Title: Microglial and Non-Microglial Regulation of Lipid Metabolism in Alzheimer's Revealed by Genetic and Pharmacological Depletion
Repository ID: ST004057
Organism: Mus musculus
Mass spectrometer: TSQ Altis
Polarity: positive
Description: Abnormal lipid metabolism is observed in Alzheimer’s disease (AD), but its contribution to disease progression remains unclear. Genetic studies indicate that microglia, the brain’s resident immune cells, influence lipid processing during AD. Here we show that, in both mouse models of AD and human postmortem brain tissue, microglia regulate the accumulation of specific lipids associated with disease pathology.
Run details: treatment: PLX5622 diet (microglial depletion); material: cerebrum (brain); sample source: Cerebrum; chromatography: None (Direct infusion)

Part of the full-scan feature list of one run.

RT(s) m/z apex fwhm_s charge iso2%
57 662.8 1.7e5 248 - -
57 513.2 1.7e5 21 - -
58 543.2 2.3e5 8 - -
58 970.1 2.2e5 253 - -
58 609.0 2.2e5 249 - -
58 671.4 2.0e5 264 - -
58 663.4 2.0e5 252 - -
58 952.0 2.0e5 245 - -
58 930.1 1.9e5 248 - -
58 606.9 1.9e5 256 - -
58 977.2 1.8e5 255 - -
58 635.0 1.8e5 255 - -
58 934.9 1.8e5 254 - -
58 607.7 1.6e5 248 - -
59 956.4 2.3e5 265 - -
59 974.9 2.3e5 252 - -
59 917.7 2.2e5 255 - -
59 936.9 2.1e5 263 - -
59 589.7 2.1e5 5 - -
59 931.0 2.1e5 250 - -
59 979.2 2.1e5 246 - -
59 981.8 2.1e5 253 - -
59 628.4 2.0e5 244 - -
59 661.7 1.8e5 247 - -
60 925.3 2.4e5 261 - -
60 702.7 2.3e5 255 - -
60 870.2 2.3e5 247 - -
60 933.0 2.2e5 250 - -
60 665.7 1.7e5 256 - -
60 641.7 1.7e5 247 - -
302 958.2 1.8e5 251 - -
302 638.3 1.7e5 254 - -
303 655.0 1.8e5 260 - -
303 994.3 1.8e5 6 1 -
303 630.4 1.7e5 248 - -
303 611.9 1.5e5 5 - -
303 609.8 1.3e5 249 - -
303 907.0 1.3e5 11 - -
304 667.9 1.7e5 254 - -
304 626.0 1.6e5 23 - -
304 942.3 1.5e5 4 - -
304 976.6 1.3e5 7 - -
305 882.4 2.3e5 255 - -
305 649.6 1.7e5 253 - -
305 846.3 2.1e5 8 - -
305 622.3 1.9e5 254 - -
305 972.9 1.8e5 3 - -
306 664.1 1.7e5 259 - -
306 658.3 1.6e5 3 - -
306 983.5 1.2e5 3 - -
306 986.8 1.0e5 3 - -
307 993.7 1.8e5 8 1 -
307 627.0 1.5e5 252 - -
307 638.8 1.2e5 7 - -
308 920.1 2.1e5 6 - -
308 969.7 2.1e5 9 - -
308 866.3 1.7e5 6 - -
308 905.1 1.6e5 6 - -
308 665.3 1.5e5 5 - -
308 910.9 1.5e5 8 - -
309 709.2 2.2e5 4 - -
309 879.3 2.1e5 6 - -
309 917.6 1.9e5 3 - -
309 616.7 1.8e5 6 - -
309 629.1 1.5e5 5 - -
309 615.9 1.4e5 7 - -
309 615.0 1.4e5 6 - -
309 977.7 1.2e5 2 - -
309 603.2 2.3e5 4 - -
309 908.9 1.8e5 12 - -
309 912.2 1.8e5 261 - -
309 607.2 1.7e5 6 - -
309 664.5 1.6e5 4 - -
309 957.3 1.4e5 4 - -
309 608.7 1.3e5 10 - -
310 898.8 2.4e5 3 - -
310 897.5 2.4e5 4 - -
310 858.2 2.4e5 6 - -
310 953.8 1.9e5 4 - -
310 906.3 1.9e5 6 - -
310 703.2 1.5e5 7 - -
310 951.2 1.5e5 2 - -
310 996.6 1.5e5 4 - -
310 610.5 1.3e5 10 - -
310 646.8 1.1e5 10 - -
311 652.5 2.2e5 7 - -
311 895.5 2.1e5 3 - -
311 936.8 2.1e5 4 - -
311 893.6 2.1e5 3 - -
311 649.4 1.8e5 3 - -
311 898.0 1.8e5 7 - -
311 940.3 1.7e5 4 - -
311 641.2 1.7e5 5 - -
311 936.3 1.5e5 5 - -
311 646.2 1.5e5 3 - -
311 947.6 1.5e5 6 - -
311 940.9 1.3e5 4 - -
311 897.2 1.2e5 8 - -
311 935.0 1.2e5 6 - -
312 637.3 2.3e5 3 - -
312 687.2 2.1e5 4 - -
312 881.2 2.0e5 10 - -
312 977.9 1.7e5 7 - -
312 985.2 1.7e5 5 - -
312 944.1 1.7e5 6 1 -
312 933.0 1.6e5 5 - -
312 938.5 1.6e5 3 - -
312 981.6 1.6e5 3 - -
312 982.5 1.6e5 4 - -
312 937.4 1.6e5 4 - -
312 993.3 1.4e5 4 - -
312 643.4 1.4e5 8 - -
312 636.4 1.3e5 3 - -
312 987.0 1.2e5 12 - -
312 644.9 1.1e5 6 - -
313 721.4 2.3e5 10 - -
313 633.5 2.3e5 3 1 -
313 882.2 2.1e5 9 - -
313 632.6 2.1e5 5 - -
313 677.5 2.1e5 4 - -
313 686.4 1.9e5 6 - -
313 932.5 1.8e5 5 1 -
313 928.6 1.8e5 6 - -
313 983.2 1.7e5 5 - -
313 886.0 1.4e5 7 - -
313 930.6 2.3e5 6 1 -
313 874.6 2.3e5 6 1 -
313 879.5 2.3e5 7 - -
313 719.2 2.3e5 6 1 -
313 716.9 2.2e5 14 - -
313 877.6 2.1e5 14 - -
313 920.6 2.0e5 6 - -
313 922.6 2.0e5 6 - -
313 670.5 1.9e5 6 - -
313 919.5 1.9e5 5 - -
313 918.5 1.8e5 7 - -
313 978.3 1.7e5 17 1 -
313 714.7 1.7e5 4 - -
313 980.0 1.6e5 11 1 -
313 628.5 1.6e5 6 - -
313 672.3 1.4e5 6 - -
313 964.7 1.2e5 4 - -
314 912.5 2.3e5 3 - -
314 916.6 2.2e5 3 1 -
314 677.1 2.1e5 6 - -
314 867.5 2.0e5 5 - -
314 974.6 2.0e5 6 1 -
314 963.3 2.0e5 14 - -
314 715.3 1.9e5 3 - -
314 911.6 1.8e5 5 - -
314 668.5 1.8e5 6 - -
314 671.5 1.8e5 5 - -
314 615.0 1.7e5 3 - -
314 962.4 1.7e5 9 - -
314 614.1 1.6e5 6 - -
314 616.0 1.4e5 6 - -
314 924.3 1.4e5 6 - -
314 976.1 1.4e5 10 1 -
314 620.0 1.4e5 6 - -
314 967.7 1.2e5 8 - -
314 909.6 1.2e5 11 - -
314 966.9 1.2e5 9 - -
315 721.0 2.4e5 6 - -
315 667.5 2.4e5 7 - -
315 970.4 2.4e5 5 1 -
315 609.4 2.0e5 10 - -
315 872.8 2.0e5 14 - -
315 613.2 1.9e5 9 - -
315 661.5 1.9e5 11 - -
315 927.5 1.8e5 12 - -
315 660.6 1.8e5 3 - -
315 612.5 1.7e5 4 - -
315 978.7 1.6e5 7 1 -
315 665.6 1.5e5 6 - -
315 610.0 1.5e5 8 - -
315 678.4 1.5e5 6 - -
315 926.0 1.3e5 7 - -
315 961.0 1.3e5 5 - -
315 607.8 1.0e5 4 - -
315 652.2 9.8e4 5 - -
316 716.1 2.4e5 6 - -
316 924.7 2.2e5 7 - -
316 884.0 2.2e5 6 - -
316 934.6 2.1e5 7 - -
316 617.1 2.0e5 6 - -
316 930.0 2.0e5 6 - -
316 928.0 1.8e5 6 - -
316 754.9 1.8e5 5 - -
316 620.7 1.7e5 3 - -
316 914.4 1.4e5 7 - -
316 662.1 1.3e5 4 - -
317 619.1 2.4e5 4 - -
317 885.6 2.3e5 3 1 -
317 929.0 2.1e5 3 - -
317 888.7 2.0e5 4 1 -
317 942.8 1.9e5 8 - -
317 625.2 1.9e5 6 - -
317 634.6 1.8e5 11 - -
317 669.2 1.6e5 7 - -
317 937.1 1.5e5 5 - -
317 932.0 1.5e5 3 - -
317 933.9 1.4e5 7 - -
317 982.8 1.4e5 5 - -
317 991.9 1.3e5 4 1 -
317 938.9 1.2e5 10 - -
317 996.8 1.1e5 6 - -
317 947.3 6.0e4 8 - -
317 837.6 2.4e5 3 - -
317 887.9 2.1e5 3 - -
317 892.6 2.1e5 4 1 -
317 645.7 2.1e5 9 - -
317 894.7 2.0e5 4 - -
317 902.5 1.8e5 6 1 -
317 945.8 1.8e5 5 - -
317 940.4 1.7e5 3 - -
317 947.7 1.7e5 9 - -
317 643.0 1.7e5 7 - -
317 993.6 1.7e5 5 1 -
317 636.4 1.7e5 10 - -
317 883.1 1.6e5 7 - -
317 987.6 1.6e5 5 1 -
317 939.6 1.5e5 10 - -
317 989.0 1.4e5 6 - -
317 999.0 1.3e5 7 - -
317 894.1 1.3e5 7 - -
317 956.1 1.0e5 9 - -
318 604.4 2.2e5 6 - -
318 904.7 2.2e5 5 - -
318 906.6 2.0e5 6 - -
318 690.3 2.0e5 9 - -
318 651.1 1.8e5 2 - -
318 949.5 1.5e5 8 1 -
318 952.9 1.4e5 6 1 -
319 600.4 2.1e5 5 - -
319 602.2 1.9e5 6 - -
319 605.4 1.9e5 3 - -
319 919.7 1.8e5 3 - -
319 656.3 1.7e5 6 - -
319 606.3 1.4e5 10 - -
319 956.5 1.4e5 6 - -
319 973.0 1.3e5 6 - -
319 614.4 1.2e5 4 - -
320 902.8 2.0e5 7 1 -
320 960.4 1.8e5 5 - -
320 957.2 1.7e5 6 - -
320 891.4 1.6e5 2 - -
320 943.6 1.6e5 9 - -
320 642.2 1.5e5 12 - -
320 906.1 1.2e5 6 - -
320 685.5 1.2e5 6 - -
320 999.5 1.2e5 5 - -
320 630.9 9.7e4 11 - -
321 997.2 1.8e5 9 - -
321 986.4 1.8e5 6 - -
321 990.9 1.7e5 5 - -
321 713.0 1.6e5 8 - -
321 942.1 1.5e5 10 - -
321 881.6 1.5e5 18 - -
321 656.8 1.5e5 10 - -
321 937.6 1.5e5 8 - -
321 658.4 1.4e5 4 - -
321 941.2 1.4e5 8 - -
321 666.3 1.4e5 7 - -
321 607.7 8.9e4 9 - -
321 612.1 7.8e4 10 - -
321 865.6 2.4e5 4 - -
321 866.6 2.3e5 6 - -
321 690.9 2.2e5 6 - -
321 647.5 2.2e5 3 - -
321 869.7 2.2e5 6 - -
321 912.8 2.2e5 3 - -
321 705.4 2.1e5 7 - -
321 867.5 2.1e5 5 - -
321 868.9 2.0e5 5 - -
321 640.2 1.9e5 18 - -
321 917.7 1.8e5 3 - -
321 911.6 1.7e5 3 - -
321 926.6 1.7e5 6 - -
321 650.7 1.5e5 7 - -
321 983.9 1.4e5 5 - -
321 973.4 1.3e5 8 - -
321 646.4 1.3e5 6 - -
321 964.3 6.7e4 6 - -
322 632.4 2.4e5 6 - -
322 633.5 2.3e5 6 - -
322 639.3 2.0e5 15 - -
322 920.6 1.8e5 3 - -
322 685.4 1.8e5 2 - -
322 627.0 1.7e5 10 - -
322 638.5 1.7e5 12 - -
322 985.4 1.7e5 6 - -
322 691.8 1.6e5 7 - -
322 976.5 1.6e5 4 - -
322 854.0 1.5e5 5 - -
322 978.7 1.4e5 9 - -
322 970.9 1.4e5 6 - -
322 666.9 9.1e4 18 - -
323 633.9 2.0e5 8 - -
323 944.4 1.9e5 4 - -
323 641.5 1.9e5 22 - -
323 942.6 1.8e5 6 - -
323 636.9 1.8e5 9 - -
323 635.5 1.8e5 17 - -
323 936.8 1.8e5 4 - -
323 938.4 1.6e5 6 - -
323 990.2 1.4e5 3 - -
323 935.9 1.4e5 2 - -
323 999.5 1.2e5 3 - -
323 996.5 1.2e5 7 - -
324 603.3 2.3e5 3 - -
324 895.6 2.2e5 5 - -
324 657.4 2.0e5 3 - -
324 952.4 1.8e5 3 - -
324 953.4 1.8e5 3 - -
324 837.3 1.7e5 15 - -
324 955.7 1.7e5 3 - -
324 721.0 1.7e5 3 - -
324 950.8 1.6e5 5 - -
324 650.2 1.6e5 10 - -
324 605.5 1.5e5 10 - -
324 715.0 1.5e5 9 - -
324 959.9 1.4e5 7 - -
324 663.7 1.4e5 16 - -
324 961.5 1.4e5 7 - -
324 664.4 1.2e5 4 - -
324 644.9 1.1e5 28 - -
324 948.7 1.1e5 12 - -
324 889.9 1.1e5 5 - -
324 658.7 9.5e4 10 - -
325 667.6 2.0e5 12 - -
325 714.4 1.9e5 9 - -
325 971.4 1.8e5 9 - -
325 913.1 1.5e5 3 - -
325 610.8 1.5e5 10 - -
325 922.1 1.4e5 3 - -
325 909.3 1.4e5 5 - -
325 921.3 1.4e5 4 - -
325 607.1 1.4e5 8 - -
325 609.4 1.4e5 6 - -
325 970.0 1.3e5 9 - -
325 671.7 1.2e5 10 - -
325 618.2 1.1e5 6 - -
325 897.6 2.4e5 6 1 -
325 652.4 2.3e5 4 - -
325 827.3 2.3e5 12 - -
325 972.2 2.0e5 5 - -
325 704.7 1.9e5 5 1 -
325 967.6 1.8e5 10 - -
325 969.4 1.7e5 5 - -
325 706.2 1.6e5 14 - -
325 964.0 1.6e5 4 - -
325 637.8 1.6e5 6 - -
325 896.2 1.6e5 15 - -
325 707.7 1.5e5 14 - -
325 638.8 1.5e5 7 - -
325 716.8 1.5e5 4 - -
325 963.0 1.2e5 6 - -
325 608.7 5.2e4 5 - -
326 669.4 2.4e5 12 - -
326 631.6 2.3e5 10 - -
326 927.0 2.0e5 4 1 -
326 826.1 1.9e5 6 - -
326 923.1 1.9e5 14 1 -
326 916.5 1.8e5 8 - -
326 702.5 1.6e5 4 - -
326 995.1 1.6e5 4 1 -
326 932.0 1.5e5 7 - -
326 990.1 1.5e5 3 - -
326 988.1 1.5e5 4 - -
326 994.1 1.4e5 12 - -
326 888.2 1.0e5 18 - -
326 931.5 9.7e4 22 - -
326 993.1 8.1e4 5 - -
327 904.8 2.2e5 6 1 -
327 909.9 2.1e5 6 - -
327 992.5 1.8e5 4 1 -
327 731.7 1.7e5 12 - -
327 677.8 1.6e5 8 - -
327 665.7 1.2e5 6 - -
327 672.5 1.2e5 7 - -
327 997.8 1.2e5 3 - -
327 999.5 1.2e5 3 - -
327 991.6 9.8e4 12 - -
328 946.6 2.3e5 5 1 -
328 866.5 2.3e5 9 - -
328 602.5 2.1e5 12 - -
328 954.7 1.9e5 5 - -
328 958.4 1.8e5 10 - -
328 603.8 1.8e5 2 - -
328 945.7 1.5e5 11 - -
328 950.1 1.4e5 4 - -
328 912.5 1.4e5 42 - -
328 639.6 1.2e5 8 - -
328 672.0 1.1e5 10 - -
328 718.0 1.1e5 9 - -
328 669.9 8.1e4 8 - -
328 658.3 7.9e4 19 - -
329 750.9 2.0e5 9 - -
329 644.5 1.5e5 17 - -
329 642.6 1.4e5 26 - -
